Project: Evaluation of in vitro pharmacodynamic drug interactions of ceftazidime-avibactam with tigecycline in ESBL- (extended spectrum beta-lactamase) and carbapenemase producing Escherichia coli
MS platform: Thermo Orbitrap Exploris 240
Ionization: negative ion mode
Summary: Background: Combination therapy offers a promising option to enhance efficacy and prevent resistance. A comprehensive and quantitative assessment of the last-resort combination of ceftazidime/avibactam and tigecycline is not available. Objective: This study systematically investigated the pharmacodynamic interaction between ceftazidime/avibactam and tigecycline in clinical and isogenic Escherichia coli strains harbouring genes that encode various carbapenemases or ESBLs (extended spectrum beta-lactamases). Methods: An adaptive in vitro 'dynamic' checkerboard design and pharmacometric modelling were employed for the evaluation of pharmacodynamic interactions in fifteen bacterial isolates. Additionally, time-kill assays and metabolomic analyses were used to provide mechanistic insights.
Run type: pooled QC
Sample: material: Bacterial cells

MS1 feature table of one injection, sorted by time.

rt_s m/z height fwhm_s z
657 156.9909 5.8e5 3 -
657 276.0232 3.4e5 82 -
658 160.0824 5.9e5 8 -
658 288.1201 5.3e5 6 1
658 278.0186 1.4e5 75 -
659 83.0251 3.7e5 12 -
659 131.0351 4.1e5 7 -
660 61.0181 1.9e6 3 -
661 156.9910 5.7e5 13 -
661 127.0014 3.7e5 11 -
661 249.0551 5.6e5 7 1
661 271.0371 8.6e4 8 1
664 73.0295 4.0e5 22 -
665 146.9660 2.2e6 8 -
666 61.0181 2.0e6 4 -
666 119.9471 1.1e5 10 -
668 160.0824 4.7e5 2 -
669 106.0411 5.2e5 2 -
669 83.0251 4.3e5 40 -
669 91.0302 9.6e4 156 -
669 127.0014 3.1e5 21 -
672 194.9059 1.1e6 17 -
672 160.0824 7.5e5 4 -
672 208.9347 1.7e5 71 -
673 106.0411 1.1e5 2 -
673 268.0861 8.5e4 6 -
673 350.0408 8.1e4 13 -
674 61.0181 2.3e6 11 -
675 344.0327 3.4e5 9 -
675 328.0586 1.3e6 9 1
675 653.1392 5.5e5 5 1
675 613.1599 3.3e5 5 1
675 635.1419 3.1e5 6 1
675 657.1240 1.4e5 6 1
675 410.0620 1.3e5 12 -
675 288.0662 1.2e5 6 -
675 325.9911 1.1e5 4 -
675 76.5199 1.1e5 6 -
675 203.0232 9.4e4 98 -
676 245.1143 1.4e6 5 1
676 406.0023 6.3e5 4 1
676 307.0746 4.5e5 6 -
676 272.0889 4.1e5 6 1
676 187.0249 1.8e5 4 -
676 697.1028 9.9e4 7 -
677 73.0295 4.4e5 7 -
677 675.1208 1.8e5 6 1
677 347.0530 1.3e5 6 -
677 332.1465 1.1e5 5 -
677 444.0331 9.9e4 9 -
677 428.0592 2.9e5 10 -
677 309.1094 9.6e4 6 1
679 61.0183 2.1e6 2 -
679 158.9119 2.8e5 3 -
679 179.0383 1.7e5 46 -
679 106.0411 8.8e4 9 -
679 110.9854 1.1e5 9 -
680 167.8777 7.5e5 6 -
680 169.8774 6.9e5 6 -
680 160.9116 2.8e5 4 -
680 169.8748 2.2e5 6 -
680 171.8744 2.4e5 6 -
680 123.9022 1.8e5 238 -
680 208.9347 1.5e5 7 -
680 272.8833 1.5e5 6 -
681 146.9661 9.7e5 6 -
682 245.0600 8.7e4 4 -
682 250.9817 8.7e4 7 -
682 151.0627 2.9e5 2 -
683 146.0460 1.5e6 2 -
684 134.8948 1.6e6 16 -
684 136.8920 5.1e5 4 -
684 231.0235 2.6e5 4 -
684 73.5676 1.1e5 3 -
684 236.0404 9.9e4 5 -
685 183.9708 5.0e5 2 -
685 176.8435 1.1e5 28 -
685 178.8432 9.6e4 30 -
685 89.0245 3.9e5 30 1
686 662.6032 2.9e5 4 1
686 194.9970 2.3e5 4 -
686 744.1045 1.8e5 7 1
687 158.9392 4.5e5 40 -
687 73.5676 2.4e5 4 -
687 406.0023 1.3e5 6 1
687 145.0508 1.1e5 12 -
687 133.0144 3.2e5 17 -
688 150.0594 5.6e5 4 -
688 309.0399 1.0e5 6 -
689 809.1544 2.9e5 5 1
689 831.1365 1.5e5 6 1
689 814.1709 1.0e5 5 1
689 387.2254 8.5e4 6 -
689 151.0368 8.4e4 6 -
689 250.9880 5.7e5 8 -
689 191.0199 3.8e5 9 -
689 165.9603 2.3e5 8 -
689 306.0403 2.0e5 6 1
689 735.1098 1.1e5 6 2
689 169.9737 9.9e4 7 -
